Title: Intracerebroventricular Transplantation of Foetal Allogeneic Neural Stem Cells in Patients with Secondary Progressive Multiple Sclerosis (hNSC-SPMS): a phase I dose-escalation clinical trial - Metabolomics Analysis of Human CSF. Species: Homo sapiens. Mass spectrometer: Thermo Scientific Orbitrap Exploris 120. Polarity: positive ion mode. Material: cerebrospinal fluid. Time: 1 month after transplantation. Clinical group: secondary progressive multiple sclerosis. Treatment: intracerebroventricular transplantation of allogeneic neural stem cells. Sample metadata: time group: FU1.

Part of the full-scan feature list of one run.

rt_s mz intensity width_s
201 745.1543 1.9e5 2
201 791.5760 8.6e4 5
201 671.1354 4.9e4 1
201 140.0683 1.9e5 3
202 113.0711 4.5e5 1
202 124.0871 3.1e5 1
202 83.0605 2.5e5 2
202 267.2683 7.4e4 2
202 739.6067 1.5e5 2
202 341.3051 6.9e5 2
202 386.2752 1.3e5 2
202 449.2851 8.5e4 2
202 565.4295 4.9e4 2
203 248.1476 1.4e5 3
203 856.5834 5.5e4 17
203 931.2036 4.9e4 4
203 932.2044 5.2e4 4
203 845.1133 3.9e5 1
203 557.1732 6.4e4 13
203 723.1645 6.2e4 2
204 145.9855 6.3e5 3
204 817.1939 4.3e5 4
204 619.0986 4.2e5 2
204 614.1431 2.8e5 1
204 840.1576 1.3e5 1
204 805.1492 1.1e5 1
204 806.1499 9.6e4 1
204 806.2440 8.4e4 1
204 799.1413 7.6e4 1
204 658.2241 6.2e4 2
204 655.1332 6.0e4 4
204 701.1379 5.9e4 4
204 925.1737 5.2e4 2
204 579.1059 5.1e4 2
204 873.1601 4.7e4 2
204 880.1651 4.6e4 6
204 103.9555 3.2e5 3
204 89.5068 1.8e5 16
204 880.2640 1.3e5 3
204 705.2109 6.3e4 3
204 878.2470 6.2e4 3
204 124.0871 3.9e5 2
204 626.2160 1.4e5 3
204 411.0939 8.5e4 19
204 707.1695 5.6e5 3
204 102.1279 2.0e5 17
205 83.0605 4.1e5 1
205 702.2141 3.1e5 3
205 87.0918 1.5e5 1
205 128.1184 1.3e5 2
205 101.0711 8.9e4 2
205 631.1719 4.7e4 3
205 785.5899 9.0e4 19
205 109.0226 4.6e4 16
205 554.1403 6.3e4 2
205 653.4417 4.6e4 3
205 670.4683 4.8e5 3
205 746.1548 9.1e4 7
205 559.0956 8.9e4 2
205 503.1080 4.7e4 2
206 124.0870 4.4e5 1
206 83.0605 2.5e5 1
206 521.1186 6.9e4 2
206 691.3976 6.0e4 3
206 813.6206 5.9e4 11
206 835.1238 1.9e5 3
207 877.1606 1.2e5 3
207 727.1436 1.0e5 5
207 179.0927 6.0e4 6
207 940.2309 5.5e4 3
207 917.1532 6.8e5 3
207 121.9663 6.3e5 20
207 693.1173 1.9e5 3
207 859.1298 7.8e4 3
207 110.5217 5.3e4 3
207 147.9837 3.1e5 6
207 688.1619 1.0e5 3
207 854.1744 6.4e4 3
208 799.1417 7.7e4 2
209 786.1655 6.2e5 2
209 760.2015 9.3e4 4
209 776.2328 6.4e4 8
209 777.2335 5.3e4 4
209 785.0859 4.7e4 3
209 105.9537 1.8e5 17
209 352.8976 6.1e4 18
209 218.9197 4.9e4 5
210 103.9555 3.2e5 2
210 671.1356 4.7e4 2
211 738.3050 1.5e5 4
211 124.0871 7.3e5 1
211 83.0605 6.3e5 1
211 123.0793 4.1e5 7
211 743.2605 2.7e5 4
211 126.1027 1.7e5 4
211 110.0715 1.6e5 2
211 111.0919 1.2e5 2
211 112.0871 1.1e5 4
211 153.1134 8.9e4 5
211 101.0348 6.9e4 3
211 125.0711 6.0e4 7
211 151.0978 5.2e4 4
211 131.0816 4.8e4 2
211 767.1361 2.4e5 4
211 87.0918 2.1e5 3
211 890.2340 1.4e5 7
211 101.0711 1.1e5 4
211 892.2316 7.1e4 7
211 88.0758 6.6e4 15
211 746.2587 5.7e4 4
211 103.9555 3.1e5 3
211 529.0847 2.4e5 2
211 524.1293 1.4e5 3
211 698.4996 1.3e5 4
211 723.1641 1.1e5 2
211 667.1769 9.1e4 5
211 952.3038 5.9e4 8
211 110.5218 4.7e4 2
212 722.1858 5.5e5 5
212 703.4551 2.7e5 4
212 105.0425 4.9e4 10
212 595.1555 6.5e4 4
212 113.0711 5.7e5 3
212 593.1581 2.0e5 4
212 429.0888 7.2e4 4
212 507.1027 5.8e4 3
212 167.1291 5.0e4 5
212 668.1775 4.8e4 6
212 188.0243 4.6e4 4
213 928.2677 4.6e5 8
213 723.1837 3.7e5 4
213 889.2332 1.7e5 7
213 891.2321 1.2e5 7
213 727.1436 5.3e4 2
213 431.0680 4.9e4 2
213 780.1913 6.1e5 2
213 808.2241 5.1e4 2
213 728.1439 5.1e4 2
213 745.1541 4.8e4 2
213 83.0605 5.0e5 3
213 124.0871 6.0e5 3
213 686.2189 1.4e5 5
213 136.0870 9.6e4 2
213 688.2170 6.6e4 4
213 284.2948 5.9e4 2
214 950.2863 6.6e4 6
214 161.0821 5.9e4 5
214 108.0684 5.9e4 3
214 499.9049 4.7e4 11
214 163.0978 1.6e5 3
214 692.1751 6.9e4 5
214 165.1135 6.8e4 5
214 179.0927 6.3e4 3
214 176.1056 5.0e4 5
214 216.9227 1.5e5 20
214 687.2196 8.7e4 5
214 693.1723 5.0e4 4
215 135.0030 1.3e5 16
215 945.2000 1.2e5 9
215 691.1746 9.3e4 5
215 310.3104 5.0e4 2
215 145.9855 6.2e5 13
215 647.1664 8.2e4 2
215 228.9557 5.8e4 7
215 642.2108 5.1e4 2
215 498.9015 4.5e5 20
215 227.9549 1.3e5 19
215 110.5217 4.9e4 5
215 718.2092 5.0e5 2
215 103.9556 3.1e5 2
215 147.9774 6.6e4 18
216 294.9390 4.0e5 19
216 112.0181 5.1e4 16
216 746.2408 4.8e4 2
216 83.0605 2.9e5 1
216 87.0918 1.4e5 1
216 128.1184 1.3e5 2
216 843.1341 4.7e4 3
216 124.0871 3.4e5 1
216 770.8511 8.5e4 14
216 612.1819 6.8e4 6
216 700.2348 4.9e4 6
217 184.9855 6.8e4 16
217 783.0689 4.9e4 5
217 363.9298 5.8e4 12
217 536.1657 4.6e5 4
217 610.1846 1.8e5 6
217 541.1213 1.5e5 6
218 777.1362 7.9e4 1
218 732.2241 6.3e4 2
218 669.1563 5.8e5 2
218 762.1811 2.8e5 3
218 767.1364 1.4e5 3
218 110.5217 5.1e4 4
218 542.1212 6.0e4 5
218 543.1185 4.6e4 5
219 693.1173 2.6e5 2
219 688.1614 2.0e5 2
219 291.1933 4.7e4 1
219 817.2795 6.4e4 5
